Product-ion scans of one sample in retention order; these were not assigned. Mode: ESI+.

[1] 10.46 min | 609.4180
mass=609.4180;height=100,mass=563.3834;height=5,mass=505.3396;height=4,mass=447.2908;height=5
mass=438.2916;height=3,mass=389.2538;height=5,mass=313.2020;height=3,mass=261.1353;height=2
mass=233.1152;height=3,mass=232.1158;height=3,mass=203.0948;height=3,mass=174.0732;height=6
mass=155.0802;height=2,mass=117.0922;height=3

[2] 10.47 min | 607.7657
mass=563.3765;height=85,mass=505.3333;height=73,mass=447.2979;height=100,mass=438.2942;height=54
mass=409.2705;height=51,mass=389.2529;height=71,mass=313.1980;height=44,mass=232.1155;height=75
mass=203.0923;height=57,mass=175.1326;height=42,mass=174.0734;height=54,mass=155.0804;height=54
mass=117.0917;height=52,mass=115.0759;height=41

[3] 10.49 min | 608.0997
mass=563.3787;height=81,mass=505.3385;height=95,mass=496.3305;height=36,mass=447.2963;height=100
mass=438.2909;height=47,mass=409.2686;height=56,mass=389.2518;height=96,mass=261.1376;height=43
mass=249.0663;height=48,mass=232.1157;height=67,mass=203.0950;height=56,mass=174.0742;height=95
mass=155.0783;height=42,mass=117.0915;height=49

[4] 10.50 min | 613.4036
mass=610.7566;height=21,mass=610.4210;height=64,mass=610.0871;height=100,mass=609.7535;height=49
mass=597.3194;height=8,mass=563.3785;height=9,mass=505.3401;height=8,mass=365.1478;height=8
mass=249.0648;height=11,mass=247.0500;height=12,mass=232.1171;height=9,mass=209.0335;height=8
mass=203.0955;height=11,mass=174.0744;height=17

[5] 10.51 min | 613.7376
mass=610.7518;height=42,mass=610.4213;height=100,mass=610.0862;height=57,mass=597.3167;height=15
mass=563.3851;height=19,mass=505.3365;height=22,mass=423.1923;height=15,mass=365.1499;height=24
mass=307.1068;height=17,mass=249.0632;height=21,mass=247.0486;height=24,mass=209.0332;height=17
mass=203.0949;height=22,mass=174.0730;height=38

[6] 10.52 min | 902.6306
mass=902.6317;height=100,mass=795.5530;height=4,mass=737.5101;height=6,mass=679.4644;height=7
mass=621.4210;height=6,mass=563.3808;height=6,mass=505.3395;height=6,mass=447.2973;height=6
mass=389.2555;height=4,mass=186.1263;height=4,mass=175.1352;height=4,mass=157.1244;height=4
mass=157.1042;height=4,mass=117.0916;height=6

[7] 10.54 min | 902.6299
mass=902.6317;height=100,mass=795.5489;height=6,mass=738.5098;height=3,mass=737.5076;height=7
mass=679.4627;height=6,mass=621.4206;height=5,mass=563.3806;height=7,mass=505.3369;height=7
mass=447.2983;height=6,mass=389.2538;height=5,mass=186.1248;height=5,mass=175.1342;height=4
mass=157.1229;height=4,mass=117.0920;height=5

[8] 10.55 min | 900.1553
mass=853.5883;height=41,mass=795.5525;height=39,mass=737.5032;height=68,mass=679.4615;height=73
mass=621.4224;height=69,mass=563.3802;height=100,mass=505.3382;height=62,mass=447.2943;height=47
mass=389.2533;height=73,mass=233.1771;height=46,mass=186.1256;height=55,mass=175.1346;height=82
mass=157.1230;height=53,mass=117.0912;height=77

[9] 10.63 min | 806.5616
mass=806.5620;height=100,mass=429.2789;height=4,mass=371.2401;height=2,mass=273.2062;height=2
mass=264.1805;height=3,mass=235.1620;height=3,mass=215.1643;height=4,mass=206.1402;height=2
mass=177.1210;height=4,mass=159.1392;height=2,mass=157.1232;height=20,mass=117.0933;height=3
mass=115.0760;height=2,mass=99.0802;height=3

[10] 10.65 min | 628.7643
mass=628.7640;height=100,mass=621.4246;height=6,mass=563.3826;height=5,mass=505.3376;height=5
mass=496.3353;height=5,mass=467.3127;height=3,mass=447.2956;height=6,mass=409.2726;height=5
mass=389.2518;height=6,mass=232.1163;height=4,mass=175.1338;height=3,mass=174.0722;height=4
mass=117.0911;height=5,mass=115.0757;height=3

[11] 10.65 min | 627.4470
mass=624.0375;height=100,mass=621.4210;height=38,mass=563.3737;height=30,mass=505.3415;height=29
mass=447.2954;height=45,mass=438.2933;height=23,mass=409.2694;height=23,mass=389.2499;height=31
mass=380.2476;height=23,mass=232.1150;height=21,mass=175.1341;height=19,mass=157.1038;height=24
mass=117.0911;height=32,mass=115.0755;height=25

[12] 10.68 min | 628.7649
mass=628.7648;height=100,mass=621.4216;height=4,mass=563.3778;height=6,mass=505.3368;height=6
mass=467.3119;height=3,mass=447.2943;height=8,mass=438.2884;height=3,mass=409.2706;height=5
mass=389.2538;height=5,mass=232.1154;height=3,mass=203.0928;height=3,mass=175.1346;height=4
mass=174.0738;height=3,mass=117.0917;height=4

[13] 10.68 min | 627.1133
mass=624.0378;height=100,mass=621.4213;height=41,mass=563.3809;height=36,mass=505.3346;height=52
mass=496.3328;height=29,mass=467.3093;height=34,mass=447.2946;height=58,mass=438.2922;height=32
mass=409.2699;height=29,mass=389.2525;height=52,mass=313.1999;height=25,mass=203.0969;height=24
mass=175.1339;height=32,mass=117.0921;height=39

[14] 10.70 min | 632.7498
mass=630.0972;height=17,mass=629.7682;height=57,mass=629.4326;height=100,mass=629.0977;height=60
mass=628.7659;height=6,mass=621.4236;height=10,mass=505.3384;height=5,mass=365.1494;height=6
mass=261.1349;height=5,mass=249.0647;height=8,mass=232.1157;height=8,mass=209.0319;height=7
mass=203.0951;height=5,mass=174.0728;height=10

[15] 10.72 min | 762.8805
mass=737.5060;height=66,mass=621.4224;height=59,mass=525.3535;height=61,mass=505.3337;height=78
mass=496.8369;height=62,mass=496.3322;height=78,mass=467.8137;height=55,mass=467.3126;height=64
mass=447.2940;height=84,mass=438.2921;height=95,mass=409.2707;height=63,mass=389.2565;height=55
mass=175.1346;height=55,mass=117.0917;height=100

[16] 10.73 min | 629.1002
mass=629.0994;height=100,mass=621.4230;height=7,mass=563.3815;height=4,mass=505.3381;height=5
mass=496.3339;height=4,mass=467.3109;height=4,mass=447.2932;height=6,mass=438.2897;height=4
mass=389.2549;height=7,mass=380.2484;height=3,mass=331.2119;height=3,mass=249.0638;height=3
mass=175.1340;height=3,mass=117.0921;height=4

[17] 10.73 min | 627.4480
mass=624.0346;height=52,mass=621.4189;height=72,mass=563.3799;height=83,mass=505.3355;height=88
mass=496.3324;height=40,mass=467.3113;height=51,mass=447.2970;height=100,mass=438.7884;height=35
mass=438.2910;height=64,mass=409.2667;height=38,mass=389.2530;height=71,mass=232.1145;height=45
mass=175.1328;height=34,mass=117.0915;height=61

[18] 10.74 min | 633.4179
mass=630.4367;height=39,mass=630.1019;height=88,mass=629.7665;height=100,mass=621.4194;height=59
mass=563.3756;height=48,mass=481.2323;height=37,mass=365.1493;height=37,mass=307.1046;height=40
mass=249.0621;height=47,mass=232.1155;height=42,mass=209.0329;height=44,mass=203.0950;height=50
mass=175.0725;height=35,mass=174.0730;height=74

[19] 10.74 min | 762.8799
mass=737.5094;height=69,mass=563.3779;height=66,mass=554.3734;height=65,mass=525.3550;height=66
mass=505.3341;height=90,mass=496.3314;height=99,mass=467.3101;height=86,mass=447.2929;height=83
mass=438.2895;height=100,mass=409.2701;height=64,mass=380.2460;height=68,mass=186.1253;height=70
mass=175.1339;height=91,mass=117.0917;height=95

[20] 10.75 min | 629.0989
mass=629.0993;height=100,mass=621.4229;height=6,mass=563.3789;height=6,mass=505.3373;height=6
mass=467.3143;height=4,mass=447.2937;height=7,mass=438.2914;height=4,mass=409.2701;height=4
mass=389.2541;height=6,mass=380.2495;height=3,mass=331.2101;height=3,mass=203.0944;height=3
mass=174.0725;height=3,mass=117.0915;height=3

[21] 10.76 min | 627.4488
mass=624.0344;height=49,mass=621.4199;height=81,mass=563.3785;height=91,mass=505.3359;height=93
mass=467.3129;height=46,mass=447.2943;height=100,mass=438.2906;height=66,mass=409.2707;height=69
mass=389.2534;height=98,mass=380.2487;height=51,mass=331.2110;height=41,mass=203.0938;height=47
mass=175.1339;height=51,mass=117.0917;height=69

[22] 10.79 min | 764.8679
mass=764.8685;height=100,mass=737.5084;height=11,mass=583.3994;height=12,mass=554.3781;height=10
mass=525.3561;height=11,mass=496.3327;height=18,mass=467.3130;height=15,mass=447.2971;height=10
mass=438.2931;height=18,mass=409.2699;height=13,mass=389.2525;height=11,mass=380.2481;height=10
mass=186.1256;height=10,mass=117.0923;height=11

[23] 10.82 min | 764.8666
mass=764.8669;height=100,mass=737.5070;height=11,mass=554.3784;height=10,mass=525.3552;height=13
mass=505.3386;height=10,mass=496.3336;height=12,mass=467.3147;height=15,mass=447.2967;height=10
mass=438.7925;height=10,mass=438.2893;height=13,mass=409.2729;height=14,mass=389.2539;height=10
mass=175.1336;height=11,mass=117.0910;height=12

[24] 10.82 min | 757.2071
mass=679.4691;height=45,mass=621.4232;height=50,mass=563.3777;height=45,mass=505.3371;height=55
mass=496.3344;height=51,mass=467.3109;height=66,mass=447.2974;height=60,mass=438.2888;height=56
mass=409.2737;height=48,mass=389.2546;height=44,mass=186.1259;height=60,mass=175.1342;height=58
mass=157.1239;height=46,mass=117.0912;height=100

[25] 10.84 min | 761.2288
mass=737.5074;height=63,mass=679.4592;height=55,mass=554.3737;height=63,mass=505.3354;height=62
mass=496.8356;height=55,mass=496.3336;height=92,mass=467.3115;height=100,mass=447.2938;height=78
mass=438.7905;height=58,mass=438.2908;height=85,mass=409.2682;height=76,mass=380.2472;height=65
mass=175.1352;height=58,mass=117.0916;height=58

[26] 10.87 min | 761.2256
mass=737.5044;height=58,mass=679.4634;height=62,mass=621.4209;height=58,mass=525.3547;height=69
mass=496.3345;height=93,mass=467.8146;height=52,mass=467.3127;height=100,mass=447.2957;height=75
mass=438.2908;height=82,mass=409.2692;height=70,mass=389.2529;height=56,mass=380.2470;height=55
mass=175.1337;height=53,mass=117.0924;height=64

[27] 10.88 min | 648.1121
mass=648.1116;height=100,mass=621.4218;height=7,mass=563.3770;height=5,mass=505.3407;height=7
mass=496.3283;height=7,mass=467.3089;height=5,mass=447.2923;height=8,mass=438.2912;height=5
mass=389.2510;height=5,mass=338.1113;height=5,mass=337.1075;height=47,mass=175.1335;height=4
mass=117.0917;height=8,mass=115.0771;height=6

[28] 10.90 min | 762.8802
mass=737.5063;height=83,mass=621.4196;height=82,mass=563.3828;height=63,mass=525.3541;height=79
mass=505.3369;height=88,mass=496.3332;height=81,mass=467.3109;height=91,mass=447.2942;height=97
mass=438.2915;height=100,mass=409.2693;height=92,mass=389.2543;height=65,mass=380.2478;height=62
mass=175.1339;height=75,mass=117.0912;height=84

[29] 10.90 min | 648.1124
mass=648.1119;height=100,mass=621.4234;height=8,mass=563.3784;height=7,mass=505.3389;height=6
mass=496.3262;height=3,mass=467.3120;height=5,mass=447.2952;height=7,mass=438.2919;height=4
mass=409.2671;height=6,mass=389.2527;height=7,mass=338.1106;height=4,mass=337.1070;height=23
mass=117.0912;height=7,mass=115.0774;height=4

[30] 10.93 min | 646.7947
mass=621.4225;height=67,mass=563.3809;height=66,mass=505.3369;height=89,mass=496.8335;height=47
mass=496.3327;height=55,mass=467.3121;height=58,mass=447.2956;height=100,mass=438.2903;height=61
mass=409.2700;height=62,mass=389.2532;height=78,mass=380.2478;height=46,mass=337.1064;height=95
mass=175.1337;height=48,mass=117.0915;height=71

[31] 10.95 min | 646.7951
mass=621.4214;height=69,mass=563.3782;height=63,mass=525.3564;height=36,mass=505.3394;height=58
mass=467.3138;height=42,mass=447.2946;height=100,mass=438.2899;height=59,mass=409.2695;height=51
mass=389.2534;height=73,mass=380.2489;height=52,mass=337.1081;height=57,mass=186.1249;height=34
mass=175.1340;height=43,mass=117.0918;height=56

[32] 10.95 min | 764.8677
mass=764.8667;height=100,mass=737.5011;height=12,mass=679.4622;height=10,mass=554.3749;height=10
mass=525.3549;height=12,mass=505.3370;height=11,mass=496.3357;height=13,mass=467.3115;height=17
mass=447.2951;height=13,mass=438.7939;height=9,mass=438.2910;height=17,mass=409.2702;height=14
mass=380.2470;height=9,mass=117.0917;height=10

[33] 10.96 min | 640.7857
mass=621.4225;height=61,mass=563.3798;height=48,mass=505.3365;height=75,mass=496.3358;height=49
mass=467.8153;height=42,mass=467.3143;height=54,mass=447.2967;height=100,mass=438.2890;height=58
mass=409.2689;height=61,mass=389.2516;height=63,mass=380.2485;height=55,mass=313.2029;height=43
mass=175.1333;height=65,mass=117.0920;height=81

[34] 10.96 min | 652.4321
mass=649.7794;height=11,mass=649.4501;height=48,mass=649.1166;height=100,mass=648.7806;height=99
mass=648.4443;height=16,mass=621.4254;height=12,mass=563.3788;height=10,mass=365.1499;height=10
mass=338.1094;height=15,mass=337.1074;height=79,mass=249.0632;height=14,mass=247.0492;height=10
mass=203.0941;height=13,mass=174.0730;height=10

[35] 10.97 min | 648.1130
mass=648.1128;height=100,mass=621.4236;height=7,mass=563.3777;height=6,mass=505.3361;height=7
mass=496.3330;height=4,mass=467.8141;height=3,mass=467.3139;height=5,mass=447.2950;height=9
mass=438.2915;height=5,mass=409.2684;height=4,mass=389.2534;height=7,mass=380.2506;height=4
mass=337.1067;height=7,mass=117.0922;height=5

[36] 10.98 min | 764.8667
mass=764.8666;height=100,mass=737.5038;height=12,mass=679.4631;height=10,mass=563.3790;height=8
mass=554.3751;height=9,mass=525.3544;height=14,mass=505.3373;height=8,mass=496.3320;height=12
mass=467.8141;height=9,mass=467.3114;height=18,mass=447.2945;height=13,mass=438.2896;height=17
mass=409.2693;height=11,mass=389.2528;height=10

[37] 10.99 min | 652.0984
mass=649.7825;height=6,mass=649.4498;height=21,mass=649.1149;height=63,mass=648.7810;height=100
mass=648.4466;height=74,mass=648.1100;height=5,mass=621.4214;height=6,mass=338.1096;height=5
mass=337.1063;height=22,mass=307.1062;height=4,mass=249.0643;height=5,mass=232.1163;height=4
mass=203.0942;height=5,mass=174.0742;height=6

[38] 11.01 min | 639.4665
mass=563.3788;height=44,mass=525.3533;height=42,mass=505.3394;height=66,mass=496.3353;height=54
mass=467.3099;height=64,mass=447.2963;height=100,mass=438.2912;height=73,mass=409.2682;height=67
mass=389.2543;height=100,mass=380.2470;height=53,mass=351.2260;height=40,mass=331.2107;height=42
mass=175.1347;height=50,mass=117.0909;height=66

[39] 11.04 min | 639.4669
mass=563.3798;height=43,mass=525.3538;height=44,mass=505.3348;height=56,mass=496.8383;height=38
mass=496.3367;height=57,mass=467.8129;height=38,mass=467.3120;height=76,mass=447.2969;height=100
mass=438.2906;height=80,mass=409.2690;height=67,mass=389.2530;height=80,mass=380.2479;height=78
mass=175.1343;height=44,mass=117.0921;height=74

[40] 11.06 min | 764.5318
mass=764.5323;height=100,mass=737.5087;height=8,mass=679.4620;height=8,mass=563.3790;height=7
mass=554.3763;height=8,mass=525.3544;height=8,mass=505.3379;height=7,mass=496.3322;height=11
mass=467.3111;height=9,mass=447.2952;height=10,mass=438.2927;height=10,mass=409.2680;height=10
mass=380.2478;height=8,mass=117.0913;height=6

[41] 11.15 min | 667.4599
mass=667.4584;height=100,mass=621.4156;height=7,mass=563.3795;height=6,mass=505.3379;height=6
mass=496.3348;height=5,mass=467.8164;height=4,mass=467.3103;height=5,mass=447.2951;height=9
mass=438.2922;height=6,mass=409.2666;height=4,mass=389.2511;height=6,mass=380.2519;height=4
mass=175.1343;height=4,mass=117.0928;height=5

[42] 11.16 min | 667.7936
mass=667.7938;height=100,mass=621.4210;height=8,mass=563.3776;height=6,mass=505.3385;height=5
mass=496.8345;height=4,mass=496.3307;height=4,mass=467.3153;height=5,mass=447.2960;height=7
mass=438.2910;height=6,mass=409.2712;height=6,mass=389.2546;height=6,mass=365.1425;height=4
mass=117.0924;height=6,mass=115.0757;height=6

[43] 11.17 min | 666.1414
mass=621.4218;height=100,mass=563.3812;height=64,mass=525.3544;height=58,mass=505.3380;height=90
mass=496.3312;height=44,mass=467.3134;height=81,mass=447.2966;height=89,mass=438.2912;height=69
mass=409.2702;height=45,mass=389.2544;height=89,mass=380.2488;height=48,mass=371.2424;height=46
mass=175.1326;height=49,mass=117.0917;height=62

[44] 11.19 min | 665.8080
mass=621.4204;height=85,mass=563.3788;height=79,mass=525.3514;height=44,mass=505.3365;height=80
mass=467.3125;height=64,mass=447.2958;height=100,mass=438.2934;height=79,mass=409.7718;height=45
mass=409.2719;height=70,mass=389.2544;height=66,mass=380.2478;height=42,mass=186.1259;height=48
mass=175.1332;height=64,mass=117.0921;height=56

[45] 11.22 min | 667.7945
mass=667.7937;height=100,mass=621.4213;height=6,mass=563.3798;height=5,mass=505.3359;height=6
mass=496.3330;height=4,mass=467.3112;height=5,mass=447.2957;height=7,mass=438.2913;height=5
mass=409.2702;height=5,mass=389.2529;height=6,mass=380.2470;height=4,mass=313.1996;height=3
mass=175.1339;height=3,mass=117.0916;height=5

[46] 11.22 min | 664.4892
mass=621.4211;height=85,mass=563.3792;height=89,mass=525.3539;height=38,mass=505.3373;height=95
mass=496.3343;height=62,mass=467.8143;height=43,mass=467.3121;height=64,mass=447.2953;height=100
mass=438.2898;height=59,mass=409.2686;height=69,mass=389.2525;height=89,mass=380.2481;height=65
mass=175.1347;height=55,mass=117.0917;height=70

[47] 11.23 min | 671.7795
mass=669.4675;height=4,mass=669.1326;height=11,mass=668.7961;height=32,mass=668.4616;height=70
mass=668.1282;height=100,mass=667.7958;height=11,mass=621.4199;height=4,mass=563.3788;height=5
mass=481.2358;height=4,mass=423.1904;height=4,mass=365.1479;height=5,mass=249.0646;height=4
mass=203.0922;height=5,mass=174.0738;height=6

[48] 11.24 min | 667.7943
mass=667.7935;height=100,mass=621.4188;height=6,mass=563.3793;height=5,mass=505.3388;height=6
mass=496.8346;height=3,mass=496.3336;height=4,mass=467.3144;height=5,mass=447.2955;height=7
mass=438.2918;height=5,mass=409.2708;height=5,mass=389.2540;height=5,mass=380.2500;height=5
mass=351.2273;height=3,mass=117.0916;height=4

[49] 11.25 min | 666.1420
mass=621.4231;height=96,mass=563.3779;height=93,mass=525.3534;height=47,mass=505.3360;height=89
mass=496.3313;height=57,mass=467.3122;height=76,mass=447.2956;height=100,mass=438.2910;height=84
mass=409.2683;height=90,mass=389.2528;height=86,mass=380.2473;height=74,mass=186.1244;height=53
mass=175.1336;height=54,mass=117.0918;height=78

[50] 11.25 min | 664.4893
mass=621.4213;height=89,mass=563.3792;height=77,mass=505.3374;height=100,mass=496.8354;height=41
mass=496.3315;height=61,mass=467.8139;height=42,mass=467.3097;height=80,mass=447.2937;height=91
mass=438.2900;height=79,mass=409.2690;height=88,mass=389.2542;height=84,mass=380.2480;height=70
mass=175.1343;height=44,mass=117.0919;height=73

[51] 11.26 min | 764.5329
mass=764.5333;height=100,mass=737.5045;height=8,mass=621.4170;height=7,mass=563.3798;height=7
mass=554.3724;height=6,mass=525.3536;height=9,mass=505.3394;height=7,mass=496.3357;height=9
mass=467.8118;height=5,mass=467.3136;height=9,mass=447.2961;height=8,mass=438.2898;height=11
mass=409.2700;height=9,mass=117.0923;height=9

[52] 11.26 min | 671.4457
mass=669.1309;height=9,mass=668.7971;height=23,mass=668.4622;height=62,mass=668.1282;height=100
mass=667.7935;height=77,mass=667.4577;height=6,mass=563.3810;height=3,mass=365.1510;height=3
mass=307.1060;height=3,mass=249.0636;height=4,mass=247.0489;height=3,mass=232.1151;height=3
mass=203.0943;height=4,mass=174.0732;height=3

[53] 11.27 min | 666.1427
mass=621.4208;height=80,mass=563.3806;height=73,mass=505.3379;height=87,mass=496.3323;height=70
mass=467.3134;height=75,mass=447.2947;height=100,mass=438.2907;height=85,mass=409.2708;height=59
mass=389.2530;height=75,mass=380.2487;height=63,mass=313.2003;height=37,mass=186.1261;height=36
mass=175.1344;height=38,mass=117.0921;height=61

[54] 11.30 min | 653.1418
mass=563.3777;height=15,mass=505.3390;height=9,mass=447.2933;height=10,mass=338.1089;height=22
mass=337.1062;height=100,mass=233.1763;height=10,mass=175.1351;height=19,mass=157.1217;height=11
mass=137.1089;height=13,mass=117.0918;height=30,mass=115.0761;height=14,mass=108.0869;height=29
mass=99.0821;height=9,mass=87.0466;height=9

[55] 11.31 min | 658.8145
mass=621.4184;height=50,mass=563.3740;height=57,mass=525.3528;height=47,mass=505.3368;height=67
mass=496.3336;height=58,mass=467.3106;height=78,mass=447.2990;height=100,mass=438.7923;height=42
mass=438.2892;height=85,mass=409.2699;height=92,mass=389.2520;height=75,mass=380.2482;height=87
mass=175.1337;height=47,mass=117.0916;height=76

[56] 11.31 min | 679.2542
mass=677.4752;height=3,mass=677.1260;height=4,mass=676.7969;height=6,mass=505.3384;height=3
mass=409.2741;height=3,mass=367.1446;height=2,mass=366.1412;height=21,mass=365.1375;height=100
mass=365.0722;height=2,mass=339.1112;height=2,mass=338.1080;height=7,mass=337.1054;height=49
mass=117.0913;height=3

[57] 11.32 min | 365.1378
mass=365.1362;height=100,mass=243.1029;height=13

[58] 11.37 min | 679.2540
mass=677.4654;height=9,mass=677.1270;height=11,mass=676.7917;height=10,mass=664.4644;height=3
mass=663.4564;height=6,mass=607.3918;height=5,mass=551.3320;height=8,mass=495.2688;height=7
mass=367.1461;height=3,mass=366.1411;height=22,mass=365.1380;height=100,mass=338.1097;height=10
mass=337.1060;height=42,mass=115.0766;height=4

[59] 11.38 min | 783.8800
mass=783.8790;height=100,mass=737.5062;height=8,mass=679.4596;height=9,mass=583.3990;height=7
mass=525.3487;height=10,mass=505.3347;height=8,mass=496.8383;height=8,mass=467.3134;height=14
mass=447.2946;height=12,mass=438.2902;height=9,mass=409.2721;height=9,mass=380.2440;height=11
mass=175.1338;height=10,mass=117.0908;height=11

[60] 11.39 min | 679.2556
mass=677.4578;height=13,mass=677.1251;height=16,mass=676.7877;height=14,mass=621.4244;height=3
mass=495.2631;height=4,mass=447.2968;height=3,mass=445.2836;height=4,mass=367.1437;height=5
mass=366.1410;height=21,mass=365.1365;height=100,mass=338.1107;height=10,mass=337.1060;height=51
mass=117.0936;height=3,mass=115.0759;height=4

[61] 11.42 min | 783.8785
mass=783.8790;height=100,mass=737.5048;height=7,mass=679.4609;height=7,mass=554.3740;height=7
mass=525.3534;height=10,mass=496.3344;height=8,mass=467.3107;height=9,mass=447.2963;height=6
mass=438.7932;height=7,mass=438.2880;height=9,mass=409.2712;height=8,mass=389.2516;height=7
mass=380.2475;height=6,mass=117.0909;height=10

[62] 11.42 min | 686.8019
mass=686.8052;height=100,mass=679.4584;height=6,mass=621.4205;height=5,mass=563.3747;height=7
mass=561.3655;height=4,mass=505.3399;height=4,mass=467.3118;height=4,mass=447.2942;height=9
mass=438.2895;height=4,mass=409.2717;height=6,mass=389.2558;height=4,mass=380.2484;height=5
mass=186.1234;height=4,mass=117.0931;height=6

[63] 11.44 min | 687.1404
mass=687.1408;height=100,mass=685.4330;height=4,mass=679.4609;height=8,mass=621.4198;height=6
mass=505.3362;height=7,mass=496.3295;height=5,mass=467.3136;height=8,mass=447.2952;height=9
mass=438.2935;height=9,mass=409.2679;height=5,mass=389.2505;height=6,mass=380.2492;height=7
mass=175.1335;height=5,mass=117.0911;height=5

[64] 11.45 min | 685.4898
mass=679.4617;height=63,mass=621.4190;height=98,mass=563.3780;height=83,mass=505.3360;height=64
mass=496.8332;height=55,mass=496.3334;height=62,mass=467.3103;height=87,mass=447.2965;height=92
mass=438.2891;height=85,mass=409.2684;height=95,mass=389.2541;height=54,mass=175.1344;height=68
mass=117.0916;height=100,mass=115.0748;height=69

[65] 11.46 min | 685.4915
mass=680.4689;height=48,mass=679.4658;height=87,mass=621.4198;height=87,mass=563.3777;height=74
mass=505.3362;height=92,mass=496.3339;height=50,mass=467.3095;height=77,mass=447.2956;height=100
mass=438.2893;height=99,mass=409.2701;height=94,mass=389.2537;height=89,mass=186.1260;height=47
mass=175.1342;height=49,mass=117.0928;height=75

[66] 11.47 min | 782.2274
mass=737.5045;height=62,mass=621.4213;height=43,mass=563.3808;height=46,mass=525.3524;height=46
mass=505.3370;height=59,mass=496.3307;height=70,mass=467.3124;height=100,mass=447.2943;height=50
mass=438.2906;height=84,mass=409.2688;height=53,mass=380.2509;height=48,mass=186.1237;height=43
mass=175.1336;height=47,mass=117.0913;height=56

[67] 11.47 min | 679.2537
mass=677.4533;height=10,mass=677.1241;height=13,mass=676.7916;height=15,mass=621.4177;height=6
mass=505.3360;height=8,mass=467.3141;height=5,mass=447.2934;height=6,mass=389.2551;height=7
mass=366.1393;height=24,mass=365.1375;height=100,mass=338.1097;height=6,mass=337.1056;height=48
mass=117.0916;height=5,mass=115.0759;height=6

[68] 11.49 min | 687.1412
mass=687.1411;height=100,mass=679.4637;height=6,mass=621.4197;height=6,mass=563.3797;height=6
mass=505.3372;height=4,mass=496.3328;height=5,mass=467.3117;height=6,mass=447.2962;height=6
mass=438.2902;height=6,mass=409.2704;height=5,mass=389.2512;height=4,mass=380.2479;height=4
mass=175.1335;height=4,mass=117.0925;height=4

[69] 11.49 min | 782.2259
mass=737.5016;height=77,mass=679.4631;height=61,mass=621.4221;height=55,mass=554.3699;height=50
mass=525.3538;height=68,mass=496.3316;height=67,mass=467.3113;height=100,mass=447.2962;height=67
mass=438.2894;height=91,mass=409.2668;height=74,mass=380.2478;height=63,mass=233.1754;height=53
mass=175.1338;height=72,mass=117.0919;height=59

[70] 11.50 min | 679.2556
mass=677.4587;height=8,mass=677.1253;height=15,mass=676.7892;height=7,mass=505.3391;height=8
mass=467.3128;height=8,mass=447.2959;height=12,mass=438.2906;height=8,mass=409.2643;height=7
mass=389.2528;height=10,mass=366.1400;height=20,mass=365.1380;height=100,mass=337.1069;height=42
mass=175.1342;height=9,mass=117.0907;height=10

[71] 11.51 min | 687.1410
mass=687.1414;height=100,mass=679.4636;height=5,mass=621.4198;height=6,mass=563.3779;height=4
mass=505.3375;height=6,mass=496.3310;height=5,mass=467.3101;height=5,mass=447.2953;height=7
mass=438.7890;height=4,mass=438.2910;height=5,mass=409.2685;height=5,mass=389.2524;height=5
mass=380.2483;height=4,mass=117.0924;height=4

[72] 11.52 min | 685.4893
mass=679.4624;height=78,mass=621.4210;height=74,mass=563.3792;height=64,mass=505.3385;height=71
mass=496.3329;height=60,mass=467.8142;height=47,mass=467.3120;height=74,mass=447.2947;height=100
mass=438.2884;height=70,mass=409.2675;height=72,mass=389.2526;height=75,mass=313.2014;height=51
mass=175.1332;height=54,mass=117.0913;height=66

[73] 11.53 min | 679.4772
mass=505.3388;height=14,mass=496.3343;height=12,mass=467.3102;height=17,mass=447.2955;height=16
mass=438.2930;height=14,mass=409.2693;height=12,mass=389.2541;height=15,mass=380.2467;height=12
mass=366.1404;height=23,mass=365.1370;height=100,mass=338.1083;height=12,mass=337.1064;height=45
mass=175.1327;height=12,mass=117.0916;height=18

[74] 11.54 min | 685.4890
mass=679.4654;height=80,mass=621.4203;height=86,mass=563.3798;height=82,mass=525.3545;height=57
mass=505.3367;height=93,mass=496.3329;height=80,mass=467.3114;height=57,mass=447.2949;height=100
mass=438.2915;height=82,mass=409.2671;height=75,mass=389.2534;height=87,mass=380.2487;height=49
mass=175.1335;height=48,mass=117.0914;height=69

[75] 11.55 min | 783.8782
mass=783.8792;height=100,mass=737.5073;height=8,mass=679.4653;height=7,mass=621.4171;height=6
mass=525.3542;height=8,mass=496.3308;height=8,mass=467.8126;height=7,mass=467.3102;height=10
mass=447.2913;height=6,mass=438.2896;height=8,mass=409.2685;height=7,mass=389.2503;height=6
mass=380.2486;height=7,mass=117.0922;height=6

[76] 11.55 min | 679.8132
mass=621.4208;height=16,mass=563.3799;height=17,mass=505.3371;height=20,mass=496.3327;height=15
mass=467.3126;height=22,mass=447.2947;height=28,mass=438.2904;height=16,mass=409.2695;height=22
mass=389.2545;height=18,mass=366.1393;height=25,mass=365.1381;height=100,mass=337.1061;height=41
mass=175.1344;height=21,mass=117.0921;height=22

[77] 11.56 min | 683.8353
mass=679.4620;height=81,mass=621.4207;height=76,mass=563.3791;height=78,mass=505.3375;height=88
mass=496.3315;height=65,mass=467.3122;height=83,mass=447.2949;height=100,mass=438.2911;height=94
mass=409.2695;height=86,mass=389.2519;height=66,mass=380.2488;height=69,mass=186.1250;height=52
mass=175.1338;height=50,mass=117.0913;height=63

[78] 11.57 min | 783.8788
mass=783.8787;height=100,mass=737.4999;height=6,mass=679.4656;height=7,mass=554.3732;height=6
mass=525.3550;height=8,mass=505.3376;height=8,mass=496.3340;height=10,mass=467.3108;height=9
mass=447.2942;height=7,mass=438.7925;height=6,mass=438.2878;height=9,mass=409.2713;height=10
mass=380.2477;height=6,mass=117.0920;height=8

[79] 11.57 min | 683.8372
mass=679.4617;height=78,mass=621.4189;height=76,mass=563.3798;height=66,mass=525.3530;height=51
mass=505.3368;height=65,mass=496.3334;height=66,mass=467.3112;height=83,mass=447.2932;height=98
mass=438.2899;height=100,mass=409.2693;height=75,mass=389.2535;height=82,mass=380.2484;height=54
mass=175.1334;height=55,mass=117.0916;height=61

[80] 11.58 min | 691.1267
mass=688.8220;height=4,mass=688.4769;height=14,mass=688.1442;height=43,mass=687.8090;height=85
mass=687.4759;height=100,mass=687.1419;height=13,mass=686.8022;height=3,mass=679.4615;height=3
mass=621.4170;height=3,mass=563.3794;height=3,mass=505.3363;height=3,mass=307.1039;height=3
mass=249.0638;height=2,mass=203.0929;height=3

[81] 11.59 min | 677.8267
mass=563.3763;height=11,mass=505.3349;height=15,mass=496.3340;height=15,mass=467.3127;height=22
mass=447.2948;height=18,mass=438.2899;height=21,mass=409.2675;height=15,mass=389.2529;height=11
mass=380.2472;height=16,mass=366.1406;height=18,mass=365.1375;height=100,mass=337.1059;height=39
mass=175.1358;height=10,mass=117.0916;height=13

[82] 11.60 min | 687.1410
mass=687.1414;height=100,mass=679.4628;height=5,mass=621.4210;height=5,mass=563.3790;height=4
mass=505.3366;height=4,mass=496.3354;height=3,mass=467.8152;height=3,mass=467.3116;height=5
mass=447.2941;height=5,mass=438.2899;height=5,mass=409.2695;height=5,mass=389.2542;height=5
mass=380.2480;height=3,mass=117.0917;height=3

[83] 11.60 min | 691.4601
mass=691.4602;height=5,mass=688.8106;height=8,mass=688.4786;height=31,mass=688.1440;height=61
mass=687.8101;height=100,mass=687.4760;height=15,mass=687.1434;height=6,mass=679.4587;height=7
mass=621.4211;height=6,mass=563.3795;height=7,mass=505.3372;height=5,mass=307.1069;height=5
mass=249.0659;height=7,mass=174.0722;height=8

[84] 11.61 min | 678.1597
mass=563.3784;height=12,mass=525.3562;height=13,mass=505.3369;height=19,mass=467.3134;height=19
mass=447.2942;height=21,mass=438.2906;height=20,mass=409.2689;height=20,mass=389.2520;height=18
mass=380.2456;height=13,mass=366.1385;height=20,mass=365.1381;height=100,mass=337.1065;height=51
mass=175.1344;height=15,mass=117.0911;height=17

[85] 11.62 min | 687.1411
mass=687.1417;height=100,mass=679.4631;height=5,mass=621.4208;height=5,mass=563.3781;height=4
mass=525.3561;height=2,mass=505.3362;height=5,mass=496.3308;height=3,mass=467.3104;height=5
mass=447.2945;height=5,mass=438.2902;height=5,mass=409.2673;height=5,mass=389.2533;height=5
mass=380.2479;height=3,mass=117.0912;height=3

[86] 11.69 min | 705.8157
mass=705.8149;height=51,mass=687.4694;height=5,mass=687.1376;height=6,mass=686.8073;height=8
mass=679.4600;height=3,mass=503.3177;height=3,mass=496.3360;height=3,mass=484.2875;height=3
mass=467.3123;height=3,mass=447.2946;height=3,mass=438.2873;height=3,mass=366.1411;height=16
mass=365.1366;height=100,mass=117.0912;height=4

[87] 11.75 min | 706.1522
mass=706.1527;height=100,mass=687.1362;height=6,mass=679.4637;height=5,mass=525.3533;height=4
mass=505.3381;height=6,mass=496.8333;height=4,mass=496.3306;height=4,mass=467.3121;height=4
mass=438.2911;height=7,mass=389.2518;height=3,mass=366.1416;height=15,mass=365.1368;height=71
mass=186.1255;height=4,mass=117.0907;height=4

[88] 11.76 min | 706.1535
mass=706.1512;height=100,mass=687.1447;height=6,mass=679.4614;height=5,mass=563.3772;height=6
mass=525.3516;height=4,mass=496.3320;height=8,mass=467.3089;height=6,mass=447.2948;height=8
mass=438.2896;height=6,mass=409.2702;height=5,mass=389.2512;height=4,mass=366.1389;height=19
mass=365.1367;height=82,mass=117.0911;height=5

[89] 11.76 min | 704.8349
mass=679.4628;height=11,mass=621.4186;height=7,mass=563.3770;height=8,mass=505.3368;height=11
mass=496.3289;height=8,mass=447.2930;height=7,mass=438.2883;height=13,mass=409.2625;height=9
mass=389.2511;height=8,mass=380.2440;height=8,mass=366.1385;height=13,mass=365.1368;height=100
mass=175.1339;height=12,mass=117.0917;height=8

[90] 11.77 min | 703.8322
mass=679.4602;height=17,mass=621.4241;height=9,mass=505.3366;height=10,mass=467.3120;height=13
mass=447.2934;height=16,mass=438.7950;height=9,mass=438.2915;height=13,mass=409.2675;height=13
mass=389.2509;height=10,mass=366.1413;height=15,mass=365.1379;height=100,mass=175.1343;height=9
mass=117.0913;height=15,mass=115.0779;height=10

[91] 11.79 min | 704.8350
mass=679.4675;height=9,mass=621.4201;height=9,mass=563.3787;height=10,mass=505.3384;height=12
mass=496.3315;height=9,mass=467.3129;height=13,mass=447.2942;height=15,mass=438.2930;height=15
mass=409.2683;height=9,mass=389.2504;height=12,mass=366.1393;height=13,mass=365.1378;height=100
mass=175.1348;height=9,mass=117.0916;height=10

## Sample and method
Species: Homo sapiens
MS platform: maXis
Preparation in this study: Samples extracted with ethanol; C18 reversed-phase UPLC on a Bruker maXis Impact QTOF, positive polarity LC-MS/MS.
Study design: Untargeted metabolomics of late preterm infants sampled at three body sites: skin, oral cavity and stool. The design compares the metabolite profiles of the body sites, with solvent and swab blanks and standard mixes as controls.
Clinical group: healthy late preterm infant
Material: oral cavity swab
Method: C18 RP-UPLC maXis Impact positive mode
